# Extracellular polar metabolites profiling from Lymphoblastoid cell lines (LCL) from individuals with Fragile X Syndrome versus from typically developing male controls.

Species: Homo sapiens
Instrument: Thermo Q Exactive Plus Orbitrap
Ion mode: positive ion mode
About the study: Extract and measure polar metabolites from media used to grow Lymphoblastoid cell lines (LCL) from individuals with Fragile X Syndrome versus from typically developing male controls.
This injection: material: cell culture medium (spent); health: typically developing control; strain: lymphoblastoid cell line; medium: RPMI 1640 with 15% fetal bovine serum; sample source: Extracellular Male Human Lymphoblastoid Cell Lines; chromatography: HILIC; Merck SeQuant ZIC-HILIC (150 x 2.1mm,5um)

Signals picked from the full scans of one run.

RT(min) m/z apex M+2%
3.23 167.093 1.5e6 -
3.25 355.063 3.1e6 4
3.30 123.055 4.1e7 -
3.32 74.097 6.6e6 -
3.32 83.061 6.0e5 -
3.37 167.093 6.2e6 -
3.37 171.149 2.3e6 -
3.39 111.092 5.1e6 -
3.39 178.122 4.5e6 -
3.39 97.076 1.4e6 -
3.39 139.123 1.1e6 -
3.42 88.076 5.7e6 -
3.49 157.170 5.6e5 -
3.52 171.149 2.4e6 -
3.56 246.170 1.6e6 -
3.59 144.982 1.0e6 -
3.61 74.097 5.6e6 -
3.61 72.081 1.2e6 -
3.64 88.076 5.8e6 -
3.66 171.149 2.5e6 -
3.68 170.081 3.1e7 -
3.78 86.097 7.5e5 -
3.83 150.055 1.3e6 -
3.85 170.081 1.0e8 1
3.85 152.070 1.8e7 -
3.85 134.060 3.4e6 -
3.85 124.076 8.0e5 -
3.88 72.081 1.4e6 -
3.88 168.066 1.3e6 -
3.88 139.123 1.1e6 -
3.90 170.075 7.1e5 -
3.95 150.055 2.1e6 -
3.97 74.097 6.0e6 -
4.00 114.091 7.2e5 -
4.02 150.112 1.1e6 -
4.05 151.061 2.0e6 -
4.12 130.159 6.1e6 -
4.14 74.097 6.0e6 -
4.14 137.046 2.1e6 -
4.19 232.154 5.1e6 -
